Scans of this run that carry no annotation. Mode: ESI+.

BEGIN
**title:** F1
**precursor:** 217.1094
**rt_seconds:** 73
m/z	intensidad
146.0062	100.0
137.0022	63.6
176.0090	36.2
147.0052	31.0
97.9933	23.6
116.0048	22.2
137.9987	17.9
106.9987	17.7
148.0001	12.6
177.0043	12.3
END

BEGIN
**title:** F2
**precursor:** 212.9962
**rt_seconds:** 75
m/z	intensidad
146.0069	100.0
137.0018	85.3
116.0043	34.9
176.0087	29.6
106.9996	26.1
97.9937	24.1
147.0051	13.2
177.0073	11.0
137.9996	9.2
152.9892	6.5
END

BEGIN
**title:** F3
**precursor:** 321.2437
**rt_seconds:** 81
m/z	intensidad
240.9886	100.0
162.9735	86.4
180.9848	34.2
164.9692	15.2
242.9830	15.0
241.9913	14.5
258.9955	11.1
137.0003	10.2
166.9671	8.8
243.9507	8.6
END

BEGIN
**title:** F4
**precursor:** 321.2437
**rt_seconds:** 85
m/z	intensidad
162.9733	100.0
240.9880	45.5
180.9845	24.7
164.9677	17.2
242.9891	15.7
182.9805	11.1
241.9897	10.4
319.2155	10.3
166.9664	9.8
243.0876	8.5
END

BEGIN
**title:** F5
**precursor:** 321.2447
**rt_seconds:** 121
m/z	intensidad
162.9734	100.0
240.9888	39.3
180.9834	18.1
241.9939	15.3
319.2268	11.4
242.9798	10.9
156.0629	8.7
184.9797	8.1
166.9649	7.3
163.9746	7.0
END

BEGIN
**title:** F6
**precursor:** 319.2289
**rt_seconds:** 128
m/z	intensidad
162.9732	100.0
240.9890	51.4
180.9841	29.4
243.9921	18.2
162.9496	8.6
242.9943	7.6
91.0369	7.5
144.0611	7.3
260.9964	7.3
134.9837	6.3
END

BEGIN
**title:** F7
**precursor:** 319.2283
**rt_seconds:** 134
m/z	intensidad
162.9728	100.0
240.9884	68.1
180.9843	21.3
242.9819	10.7
241.9842	10.5
319.2239	10.3
164.9741	7.6
135.9494	6.3
258.9918	5.5
181.9889	5.3
END

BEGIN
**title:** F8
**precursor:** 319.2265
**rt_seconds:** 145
m/z	intensidad
162.9721	100.0
240.9894	50.2
180.9853	21.0
163.9769	19.2
153.1825	9.2
188.9774	8.1
177.1262	7.9
242.9835	7.9
164.9678	7.8
211.0551	7.6
END

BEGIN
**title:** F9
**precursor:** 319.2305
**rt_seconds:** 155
m/z	intensidad
162.9731	100.0
240.9868	59.1
180.9836	17.0
242.9838	12.7
317.2017	10.1
259.0028	8.7
168.0543	8.6
158.9777	8.3
143.1070	8.0
234.0412	8.0
END

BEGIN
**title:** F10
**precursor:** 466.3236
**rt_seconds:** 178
m/z	intensidad
412.2857	100.0
430.2957	63.4
337.2534	30.2
431.2959	27.8
413.2901	26.6
432.2959	22.7
466.3182	22.1
414.2871	18.7
448.2970	15.5
227.1400	15.3
END

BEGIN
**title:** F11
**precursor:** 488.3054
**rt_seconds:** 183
m/z	intensidad
488.2998	100.0
413.2619	12.6
470.2870	11.1
414.2652	10.1
263.1219	6.9
226.9530	5.4
251.1710	5.3
238.8640	4.8
362.1372	4.7
403.0624	4.5
END

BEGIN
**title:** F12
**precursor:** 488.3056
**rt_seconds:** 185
m/z	intensidad
488.2985	100.0
413.2614	12.5
470.2923	6.7
414.2777	5.4
158.0782	5.3
413.0285	5.3
471.2993	5.0
332.8802	4.9
346.9730	4.7
485.2780	4.7
END

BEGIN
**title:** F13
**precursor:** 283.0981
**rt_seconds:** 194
m/z	intensidad
203.1047	100.0
221.1201	17.7
222.1163	14.8
204.1065	14.1
205.1080	10.5
201.1670	10.0
204.0508	9.2
159.0781	8.9
207.1394	8.9
206.0670	8.7
END

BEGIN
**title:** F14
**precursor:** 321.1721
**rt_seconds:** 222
m/z	intensidad
162.9730	100.0
240.9868	58.0
180.9821	45.2
242.9863	18.2
258.9965	16.7
198.9964	13.0
241.9998	11.3
245.0844	11.3
163.9782	9.7
319.2274	9.2
END

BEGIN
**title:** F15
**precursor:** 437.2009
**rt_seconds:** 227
m/z	intensidad
188.9194	100.0
373.9916	96.5
266.1323	94.7
274.1493	94.7
190.1002	93.0
101.0604	84.2
398.6711	84.2
111.0834	82.4
350.1714	82.4
337.2035	80.7
END

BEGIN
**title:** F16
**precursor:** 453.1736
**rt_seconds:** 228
m/z	intensidad
174.9789	100.0
153.1279	91.4
441.2688	89.7
342.2436	84.5
243.1397	82.8
333.1266	82.8
365.9417	79.3
199.0395	77.6
248.0393	77.6
435.2693	77.6
END

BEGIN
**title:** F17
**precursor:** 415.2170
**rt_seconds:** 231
m/z	intensidad
119.0851	100.0
413.2678	24.8
120.0876	16.5
135.0777	16.5
413.0852	15.2
329.1436	12.8
372.2011	11.4
315.0753	10.6
338.0793	10.2
112.1046	10.0
END

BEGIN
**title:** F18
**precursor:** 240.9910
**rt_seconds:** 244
m/z	intensidad
162.9738	100.0
180.9835	26.3
164.9694	13.3
111.0807	7.2
152.9878	7.1
112.9913	7.0
184.0686	7.0
157.1038	6.8
166.0403	6.8
164.1047	6.7
END

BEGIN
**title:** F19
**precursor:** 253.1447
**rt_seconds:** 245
m/z	intensidad
163.1113	100.0
147.0766	67.4
251.1583	58.3
121.0634	38.9
189.0426	38.2
222.0775	38.2
109.1031	37.5
234.1811	37.5
210.8986	36.8
178.1443	36.1
END

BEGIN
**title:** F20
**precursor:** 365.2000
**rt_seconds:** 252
m/z	intensidad
132.0904	100.0
245.0771	94.8
110.9779	93.1
302.9327	93.1
317.2122	91.4
293.0186	86.2
286.3021	82.7
287.1682	82.7
305.1258	82.7
205.0839	81.0
END

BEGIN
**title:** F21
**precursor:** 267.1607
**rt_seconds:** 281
m/z	intensidad
265.1080	100.0
186.1180	98.5
184.0251	84.9
190.0482	80.3
178.0858	77.3
124.0465	74.3
177.1246	72.7
161.0948	69.7
265.1464	69.7
133.1055	68.2
END

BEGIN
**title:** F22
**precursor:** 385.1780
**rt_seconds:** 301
m/z	intensidad
309.2036	100.0
207.1006	64.7
310.2047	24.1
383.2147	16.1
211.0634	14.6
307.1571	13.2
291.1946	9.4
325.1677	8.7
247.0877	8.2
309.1402	7.9
END

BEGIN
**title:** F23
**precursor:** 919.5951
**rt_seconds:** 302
m/z	intensidad
633.3624	100.0
634.3559	90.4
790.9771	73.5
565.9122	62.6
211.0595	61.4
345.1326	56.6
405.1548	54.2
617.1293	54.2
666.1247	54.2
677.9637	54.2
END

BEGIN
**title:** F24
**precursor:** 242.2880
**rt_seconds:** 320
m/z	intensidad
242.2842	100.0
162.9727	19.1
180.9828	13.4
113.1369	9.5
135.0849	7.2
168.9476	7.2
194.9488	7.2
168.8235	7.1
165.1179	7.0
217.0844	7.0
END

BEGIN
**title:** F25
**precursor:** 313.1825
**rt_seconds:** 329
m/z	intensidad
219.1684	100.0
149.0598	80.6
162.9713	77.6
160.1563	76.2
295.1988	76.2
235.1441	74.6
251.1553	74.6
249.8979	71.7
274.0732	71.7
293.9111	71.7
END

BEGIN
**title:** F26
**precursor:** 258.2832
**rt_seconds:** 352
m/z	intensidad
256.3023	100.0
224.1522	60.0
221.0996	53.6
139.1116	51.8
256.2619	50.0
143.1306	48.2
179.9672	47.3
180.9441	47.3
227.1537	45.5
241.2657	44.6
END

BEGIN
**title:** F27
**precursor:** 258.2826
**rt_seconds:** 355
m/z	intensidad
258.2804	100.0
256.2980	16.7
197.0166	11.5
179.9652	8.0
189.1659	6.3
188.0153	6.2
165.0646	5.3
179.0833	5.3
159.0604	5.2
188.9743	5.2
END

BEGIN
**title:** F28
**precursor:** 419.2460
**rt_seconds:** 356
m/z	intensidad
219.0988	100.0
247.1297	39.9
419.2401	37.8
179.0668	36.7
193.0838	18.1
417.2111	17.9
331.1513	17.4
343.2276	17.4
385.2345	14.2
135.1153	13.3
END

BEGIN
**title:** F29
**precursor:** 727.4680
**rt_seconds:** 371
m/z	intensidad
727.4651	100.0
335.1309	18.4
419.1830	12.5
403.2059	8.0
150.0040	7.6
379.2325	7.3
310.2150	7.2
725.4084	7.0
341.2648	6.7
591.7123	6.7
END

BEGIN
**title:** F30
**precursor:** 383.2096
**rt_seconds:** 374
m/z	intensidad
383.2054	100.0
327.1396	5.3
267.1246	3.8
303.1421	3.8
301.1355	3.5
381.2504	3.1
119.0897	2.9
293.9046	2.4
341.2206	2.3
343.2124	2.3
END

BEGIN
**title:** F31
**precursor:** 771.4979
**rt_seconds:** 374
m/z	intensidad
383.2084	100.0
239.1006	69.0
384.2177	67.6
375.1895	66.2
469.7486	64.9
588.3333	63.5
683.6970	63.5
293.0522	60.8
689.4174	60.8
691.3993	60.8
END

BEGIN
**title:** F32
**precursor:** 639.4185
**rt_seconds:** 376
m/z	intensidad
359.2146	100.0
333.2080	77.4
383.2001	72.0
260.9537	63.4
239.0991	62.3
331.2028	60.2
363.2060	60.2
310.2152	55.9
515.2994	52.7
317.2071	50.5
END

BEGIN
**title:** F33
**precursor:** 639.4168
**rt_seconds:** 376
m/z	intensidad
639.4084	100.0
301.1427	10.3
546.5237	8.3
183.1327	7.3
226.9500	7.3
188.9907	6.9
205.9311	6.8
383.2274	6.8
466.5540	6.6
477.2886	6.6
END

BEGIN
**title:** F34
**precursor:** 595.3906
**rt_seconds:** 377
m/z	intensidad
595.3824	100.0
128.0031	10.1
200.1012	9.2
562.3245	9.0
383.1999	8.9
206.8947	8.7
231.1002	8.7
455.2915	8.5
155.0649	8.3
243.1212	8.3
END

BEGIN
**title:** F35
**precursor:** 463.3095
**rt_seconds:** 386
m/z	intensidad
463.3043	100.0
196.0986	3.3
288.9211	3.1
122.0443	2.7
399.1524	2.7
378.1911	2.6
421.4714	2.5
111.0387	2.5
306.0372	2.4
127.0333	2.4
END

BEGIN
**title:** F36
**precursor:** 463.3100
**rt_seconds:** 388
m/z	intensidad
463.3037	100.0
212.0680	3.9
323.1248	3.4
127.0397	3.3
449.0668	2.9
387.2001	2.7
335.1825	2.6
155.0657	2.6
425.2035	2.6
325.0295	2.5
END

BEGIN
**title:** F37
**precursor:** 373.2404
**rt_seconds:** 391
m/z	intensidad
373.2361	100.0
371.1620	4.3
371.2150	4.1
308.2346	3.3
175.0054	3.3
291.2023	3.2
316.1852	3.1
325.2160	3.1
328.2485	3.1
199.1116	3.0
END

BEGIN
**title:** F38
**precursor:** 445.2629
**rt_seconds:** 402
m/z	intensidad
445.2578	100.0
413.2304	60.0
353.2069	27.5
427.2477	21.4
414.2319	17.8
428.2499	16.8
293.1364	16.5
275.1281	16.4
367.2216	12.6
217.1145	11.5
END

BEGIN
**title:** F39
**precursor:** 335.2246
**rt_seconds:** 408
m/z	intensidad
234.1584	100.0
235.1299	18.4
235.1636	10.1
275.1597	9.3
249.1476	7.0
258.2776	6.3
266.1517	6.3
317.2101	6.3
333.2075	6.1
251.1674	5.2
END

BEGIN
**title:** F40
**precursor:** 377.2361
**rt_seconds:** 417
m/z	intensidad
377.2304	100.0
375.2579	15.0
277.2150	11.1
157.1063	9.1
163.0738	8.8
197.0641	8.8
278.2144	8.7
163.1170	8.2
219.1778	7.8
359.2611	7.5
END

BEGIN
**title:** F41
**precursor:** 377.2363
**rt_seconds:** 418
m/z	intensidad
377.2314	100.0
249.1879	12.3
143.0689	10.8
375.2507	10.7
193.0809	10.4
214.9234	9.5
374.2487	9.5
277.2155	9.3
235.1232	8.8
204.9357	8.3
END

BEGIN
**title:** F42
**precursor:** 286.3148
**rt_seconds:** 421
m/z	intensidad
286.3106	100.0
284.3301	20.9
58.9644	5.5
268.2981	5.3
213.1679	5.2
94.8800	5.1
118.0844	5.1
146.0721	5.1
186.9201	5.1
260.7901	4.6
END

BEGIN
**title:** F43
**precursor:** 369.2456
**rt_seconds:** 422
m/z	intensidad
367.2808	100.0
271.0706	8.1
206.1968	7.8
268.7623	7.0
296.1747	7.0
281.9946	6.9
287.3199	6.9
291.1387	6.9
165.1336	6.5
211.1414	6.4
END

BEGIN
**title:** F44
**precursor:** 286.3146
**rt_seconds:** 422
m/z	intensidad
139.1117	100.0
162.1246	91.7
198.0822	88.3
146.1200	85.0
175.1185	83.3
257.8541	83.3
268.2943	83.3
266.2040	81.6
284.3271	81.6
223.1138	80.0
END

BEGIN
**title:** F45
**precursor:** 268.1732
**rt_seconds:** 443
m/z	intensidad
211.0631	100.0
229.0711	46.9
167.0338	45.6
262.1537	36.3
205.1204	35.6
132.9951	35.0
196.0954	33.8
159.1228	33.1
192.1111	32.5
197.1167	32.5
END

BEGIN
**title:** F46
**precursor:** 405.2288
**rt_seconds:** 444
m/z	intensidad
337.2332	100.0
359.2154	43.0
235.1305	25.6
338.2364	22.5
403.2812	10.1
361.2228	8.3
161.8405	7.8
292.2348	7.0
256.0989	6.7
172.0895	6.6
END

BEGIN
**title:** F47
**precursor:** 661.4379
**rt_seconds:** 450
m/z	intensidad
661.4283	100.0
319.2245	97.9
367.2210	29.7
359.1854	27.6
261.1433	25.0
320.2264	24.1
343.2268	22.0
344.2310	19.7
321.2341	18.8
368.2209	18.2
END

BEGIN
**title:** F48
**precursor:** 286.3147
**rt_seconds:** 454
m/z	intensidad
267.1618	100.0
238.2248	72.3
281.7275	67.5
284.2237	65.1
161.1380	62.7
144.1015	60.3
241.0499	60.3
247.2222	60.3
213.1882	59.1
207.1383	57.8
END

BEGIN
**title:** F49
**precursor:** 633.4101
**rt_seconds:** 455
m/z	intensidad
319.2244	100.0
320.2270	13.5
401.2680	10.3
337.2336	8.2
302.1090	7.8
193.0803	7.1
402.2707	7.0
293.1359	6.5
161.0622	5.4
259.1266	5.3
END

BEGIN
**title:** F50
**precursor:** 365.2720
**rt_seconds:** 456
m/z	intensidad
363.2539	100.0
285.1361	97.2
281.1163	94.3
285.1671	86.4
283.1296	83.6
345.2263	59.3
324.1595	57.2
363.2931	52.8
279.1026	44.3
344.1734	44.3
END

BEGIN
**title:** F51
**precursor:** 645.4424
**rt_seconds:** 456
m/z	intensidad
645.4388	100.0
643.4238	19.1
343.2219	16.3
327.1819	16.1
307.1514	13.4
642.4157	11.3
415.2757	10.8
129.0793	10.2
566.5087	10.0
371.2183	9.8
END

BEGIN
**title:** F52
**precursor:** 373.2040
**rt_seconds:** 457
m/z	intensidad
371.2531	100.0
295.2233	33.9
273.1863	33.0
371.1588	30.0
164.9725	26.1
240.1451	25.2
165.0236	24.8
273.1420	24.4
148.1283	23.5
303.1888	23.5
END

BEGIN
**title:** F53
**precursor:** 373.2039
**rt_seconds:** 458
m/z	intensidad
371.2548	100.0
371.1637	7.4
335.1478	5.4
END

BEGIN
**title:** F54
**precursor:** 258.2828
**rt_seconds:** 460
m/z	intensidad
256.2622	100.0
175.1472	11.6
177.1271	8.0
184.9764	7.9
195.0767	7.6
78.1135	7.5
196.1428	7.1
201.0225	6.8
117.0720	6.4
147.0812	6.4
END

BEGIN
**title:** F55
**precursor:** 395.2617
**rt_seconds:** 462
m/z	intensidad
319.2227	100.0
224.1167	78.5
267.1641	73.4
135.0806	72.1
162.9746	70.9
201.0003	68.3
237.0619	64.6
160.9964	58.2
232.0391	58.2
187.1082	57.0
END

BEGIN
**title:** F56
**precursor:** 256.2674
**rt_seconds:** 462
m/z	intensidad
192.0922	100.0
126.9491	98.2
249.1377	96.5
191.0345	94.7
102.0895	91.2
145.0347	91.2
191.0757	89.5
181.1050	87.7
214.1189	86.0
237.1355	86.0
END

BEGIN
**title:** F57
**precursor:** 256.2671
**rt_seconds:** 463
m/z	intensidad
213.9298	100.0
175.0818	90.3
159.1132	88.7
205.1239	88.7
169.1526	85.5
179.0461	85.5
195.0689	82.2
117.0680	75.8
166.9082	75.8
193.0546	75.8
END

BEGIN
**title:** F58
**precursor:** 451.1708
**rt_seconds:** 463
m/z	intensidad
369.2387	100.0
413.2683	16.1
370.2393	14.7
431.2807	12.8
408.2294	9.4
449.2880	8.5
262.0481	8.0
175.1213	7.9
286.0901	7.9
254.0940	7.7
END

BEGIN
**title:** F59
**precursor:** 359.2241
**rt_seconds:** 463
m/z	intensidad
321.2407	100.0
357.2144	28.0
322.2459	20.3
220.1010	11.0
113.0907	10.3
315.2023	10.1
230.0789	9.4
125.0906	9.0
165.1312	8.9
177.0571	8.9
END

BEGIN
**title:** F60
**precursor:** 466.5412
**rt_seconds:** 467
m/z	intensidad
395.2497	100.0
463.7814	84.9
125.0972	81.8
258.1291	78.8
145.0970	77.3
109.1011	75.8
234.9798	74.2
323.2128	74.2
277.1796	72.7
220.1245	71.2
END

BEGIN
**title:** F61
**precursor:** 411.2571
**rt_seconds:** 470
m/z	intensidad
325.1762	100.0
273.1453	23.1
243.1346	22.1
326.1806	21.1
393.2373	19.9
285.1703	19.7
313.1794	19.7
301.1793	18.8
283.1615	17.1
212.9987	16.6
END

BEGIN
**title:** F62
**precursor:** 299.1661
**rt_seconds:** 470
m/z	intensidad
251.1983	100.0
220.2168	68.1
155.1056	66.9
169.1029	52.1
135.0748	43.2
297.2428	40.8
223.2035	37.3
139.1142	34.9
238.2319	34.9
93.0701	32.5
END

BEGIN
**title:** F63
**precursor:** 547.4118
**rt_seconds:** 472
m/z	intensidad
293.1783	100.0
311.1896	97.9
312.1917	24.7
294.1795	24.1
329.1976	20.7
330.1994	9.2
545.3130	5.6
295.1779	5.3
334.2006	4.3
315.1797	4.2
END

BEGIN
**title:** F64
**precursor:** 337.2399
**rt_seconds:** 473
m/z	intensidad
235.1310	100.0
337.2354	29.0
293.1812	22.2
311.1910	20.7
294.1802	10.7
194.1317	9.7
236.1337	9.2
149.0945	8.3
317.7405	7.0
334.2065	6.9
END

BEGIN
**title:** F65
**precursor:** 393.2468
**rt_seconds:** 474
m/z	intensidad
391.2540	100.0
149.0248	84.5
177.1285	48.3
352.8545	47.4
246.1562	42.2
206.0112	41.4
261.1393	41.4
281.2413	40.5
110.9842	39.7
157.1037	37.9
END

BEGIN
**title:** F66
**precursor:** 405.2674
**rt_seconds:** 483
m/z	intensidad
321.2393	100.0
337.2318	35.5
235.0825	34.6
403.2409	28.9
151.0812	25.6
236.0754	24.6
199.1499	24.2
321.1947	24.2
149.0188	23.2
152.1447	23.2
END

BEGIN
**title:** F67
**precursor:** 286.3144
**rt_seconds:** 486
m/z	intensidad
243.2267	100.0
153.1252	47.8
223.2025	47.1
210.1185	44.9
175.0813	40.4
271.1978	39.7
109.0987	39.0
99.0834	37.5
143.0590	37.5
159.1128	35.3
END

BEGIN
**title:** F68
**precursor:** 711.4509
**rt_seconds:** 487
m/z	intensidad
345.2394	100.0
346.2435	44.8
387.2523	21.1
551.2924	17.0
349.2692	14.2
711.4506	12.2
511.2629	11.9
384.2012	10.3
351.2516	9.8
138.1297	9.3
END

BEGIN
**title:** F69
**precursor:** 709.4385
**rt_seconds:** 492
m/z	intensidad
709.4298	100.0
477.2925	48.8
414.2734	20.0
321.2398	18.7
345.2384	18.3
478.2976	14.4
341.1751	10.9
346.2465	10.4
385.2257	9.7
387.2400	9.7
END

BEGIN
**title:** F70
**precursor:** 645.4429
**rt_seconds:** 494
m/z	intensidad
645.4333	100.0
513.3506	35.9
349.2720	21.9
259.1285	19.4
581.3838	13.0
415.2788	12.1
193.0919	10.9
514.3593	10.5
321.2444	10.1
511.3297	10.0
END

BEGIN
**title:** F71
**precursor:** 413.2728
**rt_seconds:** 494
m/z	intensidad
325.1754	100.0
284.1752	47.1
395.2549	39.8
273.0275	37.6
207.1012	35.7
326.1841	34.9
243.1365	34.0
287.1581	31.2
285.1785	27.8
301.1844	25.8
END

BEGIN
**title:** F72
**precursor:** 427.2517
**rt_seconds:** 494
m/z	intensidad
425.2835	100.0
127.1174	80.0
301.1358	75.3
302.1490	74.1
385.2402	68.2
175.1290	67.0
341.1567	65.9
141.0951	64.7
201.1046	63.5
209.1565	63.5
END

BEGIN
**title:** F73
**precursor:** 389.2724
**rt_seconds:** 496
m/z	intensidad
301.1783	100.0
263.1617	62.9
251.0468	53.2
260.1773	49.8
371.2567	49.1
261.1776	43.0
258.1591	30.6
219.1012	28.9
149.0200	28.7
277.1795	25.5
END

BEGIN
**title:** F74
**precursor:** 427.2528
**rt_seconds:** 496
m/z	intensidad
425.2870	100.0
349.2749	13.3
189.0181	12.9
301.1440	12.9
332.6874	8.8
393.3882	8.3
425.1524	8.3
189.1604	7.8
226.9542	7.7
227.1029	7.5
END

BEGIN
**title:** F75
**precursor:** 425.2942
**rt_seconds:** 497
m/z	intensidad
349.2727	100.0
149.0307	45.4
179.1445	44.5
181.0487	44.5
344.3086	44.5
385.1739	41.2
288.9137	39.5
173.0965	37.8
189.0290	37.8
225.1457	37.8
END

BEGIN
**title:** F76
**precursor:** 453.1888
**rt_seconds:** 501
m/z	intensidad
413.1830	100.0
414.1863	27.8
273.0280	17.6
371.2528	12.5
409.2289	9.3
415.1845	8.7
451.2493	8.2
247.1151	7.3
356.1849	7.1
337.2469	6.6
END

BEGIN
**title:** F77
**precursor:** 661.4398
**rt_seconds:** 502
m/z	intensidad
529.3477	100.0
259.1308	68.9
161.0574	36.8
261.1098	33.1
530.3546	29.1
469.3282	26.8
511.3380	26.3
277.2121	20.3
293.1360	19.6
595.3904	19.0
END

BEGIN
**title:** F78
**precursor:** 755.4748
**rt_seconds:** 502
m/z	intensidad
365.2655	100.0
263.1615	31.0
366.2708	27.5
413.1865	26.9
413.2683	12.8
273.0270	11.2
414.1904	8.2
264.1670	7.8
222.1568	6.1
414.2704	5.6
END

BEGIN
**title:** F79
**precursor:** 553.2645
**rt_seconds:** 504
m/z	intensidad
553.2587	100.0
551.3607	12.2
191.1505	12.0
365.2532	11.5
209.1335	10.7
223.0365	10.4
273.1092	9.8
296.6955	9.8
299.1985	9.7
313.2018	9.5
END

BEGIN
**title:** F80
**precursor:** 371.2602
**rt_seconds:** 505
m/z	intensidad
369.2404	100.0
293.1764	13.2
201.1637	12.8
271.1283	12.0
309.2166	11.1
199.1112	9.3
279.1873	9.2
325.2226	8.4
211.0688	8.3
229.1616	8.3
END

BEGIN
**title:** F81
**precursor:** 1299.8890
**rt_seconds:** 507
m/z	intensidad
661.4282	100.0
662.4297	52.0
663.4326	16.3
429.2960	7.7
529.3481	5.3
END

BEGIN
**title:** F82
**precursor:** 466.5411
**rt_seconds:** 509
m/z	intensidad
365.2650	100.0
285.0987	85.4
235.1329	60.7
219.1064	50.4
268.2986	48.7
343.1234	47.9
363.2203	47.9
381.2266	46.2
415.1775	46.2
133.0606	43.6
END

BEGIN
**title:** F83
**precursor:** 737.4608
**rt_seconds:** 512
m/z	intensidad
347.2538	100.0
348.2577	48.8
735.4432	23.4
345.2341	16.4
175.0707	15.1
737.4613	14.4
259.1259	14.2
413.2668	13.4
503.3092	10.5
414.3021	10.3
END

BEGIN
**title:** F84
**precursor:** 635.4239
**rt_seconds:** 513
m/z	intensidad
259.1313	100.0
485.3302	92.3
633.4351	80.8
147.1126	76.9
165.1257	71.8
109.1030	70.5
161.1022	68.0
503.3192	68.0
167.1496	66.7
267.2046	66.7
END

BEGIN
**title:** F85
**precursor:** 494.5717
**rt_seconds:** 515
m/z	intensidad
494.5664	100.0
226.9541	9.1
288.9181	6.9
435.1740	5.8
120.0890	4.5
476.3586	4.5
158.9600	4.4
185.0796	4.4
373.2187	4.4
242.2865	4.3
END

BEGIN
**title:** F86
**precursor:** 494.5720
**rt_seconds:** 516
m/z	intensidad
246.1999	100.0
195.1300	98.2
340.2146	92.9
249.1688	91.1
271.3165	87.5
445.2538	85.7
335.2443	84.0
491.2900	82.1
116.0602	80.4
188.0180	80.4
END

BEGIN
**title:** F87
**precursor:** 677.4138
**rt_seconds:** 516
m/z	intensidad
137.0958	100.0
91.0577	87.1
445.2610	71.8
446.2790	70.6
577.3269	68.2
354.2016	65.9
465.3170	64.7
248.1523	62.3
125.0972	60.0
233.0466	58.8
END

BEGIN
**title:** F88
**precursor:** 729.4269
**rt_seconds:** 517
m/z	intensidad
683.4119	100.0
299.1953	58.8
684.4148	40.1
661.4277	34.4
429.2964	29.8
685.4184	23.4
347.2527	20.0
300.2034	16.3
663.4255	13.5
430.2994	11.8
END

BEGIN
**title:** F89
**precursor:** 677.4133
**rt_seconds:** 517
m/z	intensidad
677.4036	100.0
445.2710	16.5
545.3535	15.1
293.1783	12.1
401.2780	11.5
545.3154	11.2
675.4586	10.2
546.3045	9.3
236.1433	7.0
285.2184	7.0
END

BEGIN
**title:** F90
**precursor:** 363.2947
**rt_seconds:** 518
m/z	intensidad
345.2757	100.0
346.2801	48.9
237.2211	31.2
317.2852	24.5
361.2398	20.9
163.1498	18.7
235.1308	17.7
145.1008	17.4
135.1197	16.2
159.1196	14.8
END

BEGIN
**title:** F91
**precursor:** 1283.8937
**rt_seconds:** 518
m/z	intensidad
661.4265	100.0
645.4324	87.3
646.4361	35.9
662.4291	34.9
647.4409	22.0
429.2953	21.1
643.4247	20.1
529.3535	18.1
649.4234	11.0
430.3015	10.1
END

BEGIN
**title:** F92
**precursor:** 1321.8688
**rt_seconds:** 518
m/z	intensidad
683.4070	100.0
661.4213	50.5
299.1935	39.2
678.4105	35.7
684.4123	25.7
529.3470	22.1
665.3950	21.9
679.4048	18.7
687.4354	16.8
677.4004	15.7
END

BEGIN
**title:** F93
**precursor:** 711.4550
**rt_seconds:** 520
m/z	intensidad
479.3111	100.0
259.1289	41.1
579.3573	32.9
480.3125	32.2
495.3050	24.4
645.4125	21.6
175.0731	18.0
261.1079	17.1
373.2662	15.3
413.2612	14.7
END

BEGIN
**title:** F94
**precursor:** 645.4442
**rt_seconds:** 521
m/z	intensidad
643.4272	100.0
429.2971	65.2
277.1405	62.0
193.0861	48.9
430.2990	45.1
643.3297	43.5
360.2548	38.6
511.3515	37.5
343.1900	33.2
237.2239	32.1
END

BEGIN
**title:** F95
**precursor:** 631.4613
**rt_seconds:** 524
m/z	intensidad
497.3631	100.0
629.4332	88.9
551.4302	72.6
295.1931	70.9
313.2040	69.8
357.2759	63.0
243.1327	56.2
301.2078	49.4
375.2886	46.2
429.3055	37.9
END

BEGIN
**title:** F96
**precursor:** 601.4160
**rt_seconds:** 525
m/z	intensidad
601.4073	100.0
469.3303	66.6
470.3307	26.6
301.2147	16.5
583.4021	12.2
249.1781	11.6
259.1301	8.9
243.1329	7.8
567.3994	7.5
468.3231	6.4
END

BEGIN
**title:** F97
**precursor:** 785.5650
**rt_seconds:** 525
m/z	intensidad
245.1487	100.0
783.5359	70.6
413.2624	61.9
415.2818	53.7
327.1899	36.3
313.2111	28.6
177.0873	26.7
395.2584	26.0
178.0912	21.8
301.2159	21.3
END

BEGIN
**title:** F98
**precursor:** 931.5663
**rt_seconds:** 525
m/z	intensidad
363.1927	100.0
229.1177	66.6
311.1643	50.0
295.1304	44.2
395.1844	39.2
321.1834	38.4
617.3963	37.6
287.1952	32.9
330.1668	32.6
928.5336	32.2
END

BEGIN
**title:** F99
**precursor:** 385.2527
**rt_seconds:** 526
m/z	intensidad
349.2718	100.0
350.2795	15.1
383.2733	9.1
317.2080	8.4
383.2434	8.3
313.2036	8.2
383.3148	6.7
238.2795	4.8
233.0826	4.4
161.1350	4.2
END

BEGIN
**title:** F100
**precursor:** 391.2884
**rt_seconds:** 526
m/z	intensidad
262.1910	100.0
263.1634	76.0
303.1927	69.9
373.2703	28.3
264.1664	28.1
374.2758	24.8
263.1933	22.1
313.1708	18.8
351.2904	18.5
304.1930	17.7
END

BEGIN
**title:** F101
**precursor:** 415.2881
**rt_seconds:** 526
m/z	intensidad
207.0996	100.0
415.2820	57.9
413.2623	22.5
413.1865	18.1
287.1646	15.4
313.2087	14.6
247.1326	13.2
208.1055	10.2
273.0310	9.8
295.1854	8.6
END

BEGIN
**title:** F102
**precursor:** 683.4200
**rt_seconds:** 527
m/z	intensidad
681.4664	100.0
429.2939	21.4
355.2235	19.6
681.4109	19.3
455.3115	18.7
245.1465	17.9
259.1254	17.5
389.1850	15.3
679.4471	14.9
547.3741	14.1
END

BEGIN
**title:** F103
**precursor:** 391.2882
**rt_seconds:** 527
m/z	intensidad
263.1615	100.0
391.2839	56.4
262.1904	53.9
251.0462	25.5
303.1918	23.8
313.1685	23.2
264.1657	13.1
311.1658	11.0
373.2730	10.8
137.0609	10.3
END

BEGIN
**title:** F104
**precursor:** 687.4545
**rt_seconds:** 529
m/z	intensidad
687.4451	100.0
455.3117	26.8
456.3145	13.9
555.3704	12.7
685.4248	11.3
259.1270	7.0
556.3775	5.4
321.2432	5.1
335.1866	4.9
161.0609	4.8
END

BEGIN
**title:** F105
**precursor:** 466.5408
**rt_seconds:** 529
m/z	intensidad
466.5339	100.0
427.2012	21.3
311.1801	8.9
428.1978	7.4
319.1968	7.3
180.0140	7.0
334.2467	6.7
413.8660	6.5
173.1386	6.4
307.1595	6.2
END

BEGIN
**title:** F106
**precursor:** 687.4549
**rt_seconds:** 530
m/z	intensidad
455.3119	100.0
259.1331	44.3
556.3759	29.9
161.0567	26.5
456.3224	24.5
555.3641	22.9
175.0703	20.8
655.4311	18.6
371.2167	18.1
231.0971	16.2
END

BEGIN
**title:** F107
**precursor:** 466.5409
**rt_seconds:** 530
m/z	intensidad
427.1955	100.0
242.2858	40.8
307.1941	36.7
348.7690	34.3
387.1136	32.6
292.1640	32.0
239.9170	30.2
147.1152	29.6
173.1279	29.6
188.0998	29.0
END

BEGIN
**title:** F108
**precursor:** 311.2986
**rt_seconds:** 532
m/z	intensidad
311.2955	100.0
267.2692	27.5
137.1316	17.8
268.2730	15.2
121.0993	15.1
179.1839	15.1
249.2561	14.9
111.1174	13.9
309.1828	13.5
149.1333	11.0
END

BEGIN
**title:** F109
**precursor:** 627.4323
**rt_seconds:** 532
m/z	intensidad
627.4238	100.0
343.1856	61.4
597.4070	52.1
317.2098	43.5
373.2744	39.3
263.1610	37.5
625.4103	36.3
425.2685	34.1
596.3993	33.7
311.1941	33.0
END

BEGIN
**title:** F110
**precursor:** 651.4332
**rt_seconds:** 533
m/z	intensidad
651.4237	100.0
519.3438	32.3
243.1367	28.9
649.4310	16.4
617.4174	13.2
520.3444	12.5
451.2793	10.1
244.1372	8.3
648.4431	6.1
179.0889	6.0
END

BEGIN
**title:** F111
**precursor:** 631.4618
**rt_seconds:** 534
m/z	intensidad
631.4545	100.0
629.4385	44.3
599.4290	13.2
497.3576	12.3
345.2045	11.4
527.3347	11.4
243.1334	11.1
495.3179	9.7
498.3557	9.6
277.1776	8.3
END

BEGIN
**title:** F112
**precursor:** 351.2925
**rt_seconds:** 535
m/z	intensidad
303.2663	100.0
349.2680	55.9
302.2562	53.4
100.0757	50.5
305.2506	41.2
189.1192	40.2
310.3044	37.7
304.2658	32.3
349.1885	31.9
159.1180	28.9
END

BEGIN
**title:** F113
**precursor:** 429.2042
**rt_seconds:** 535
m/z	intensidad
349.2722	100.0
350.2737	30.2
END

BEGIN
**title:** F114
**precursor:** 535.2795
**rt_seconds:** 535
m/z	intensidad
507.2758	100.0
435.2548	72.0
447.2159	69.0
461.2225	48.7
462.2289	42.4
448.2212	39.8
433.2048	35.2
507.2311	33.9
173.1304	32.6
283.2624	31.8
END

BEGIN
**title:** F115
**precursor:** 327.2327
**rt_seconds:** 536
m/z	intensidad
327.2282	100.0
265.2480	15.5
266.2541	15.5
325.2734	12.8
151.1470	11.6
248.2497	11.4
149.1331	9.7
283.2668	9.4
253.0478	8.1
307.2636	8.1
END

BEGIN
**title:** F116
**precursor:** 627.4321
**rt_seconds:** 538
m/z	intensidad
627.4233	100.0
625.4102	29.5
327.2259	25.1
495.3388	20.7
496.3475	16.5
345.1972	15.4
233.1527	15.3
259.1287	14.8
325.1808	13.8
429.2954	13.6
END

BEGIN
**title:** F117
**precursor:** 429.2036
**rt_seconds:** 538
m/z	intensidad
349.2710	100.0
427.1992	40.0
350.2727	33.9
226.9483	15.3
427.3345	13.7
426.2154	9.9
265.2629	9.4
175.1552	9.0
389.1873	9.0
121.0611	8.9
END

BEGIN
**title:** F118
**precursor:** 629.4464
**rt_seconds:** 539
m/z	intensidad
629.4400	100.0
627.4235	51.6
327.2241	20.0
357.2075	17.4
509.3238	17.0
166.0585	16.7
229.1202	16.5
243.1361	16.1
244.1375	15.6
626.4523	15.4
END

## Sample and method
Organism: Cyanobacteria
Mass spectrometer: maXis
Preparation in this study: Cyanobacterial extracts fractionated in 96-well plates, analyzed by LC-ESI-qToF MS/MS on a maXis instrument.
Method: LC-ESI-qToF MS/MS, maXis
Study: Cyanobacteria
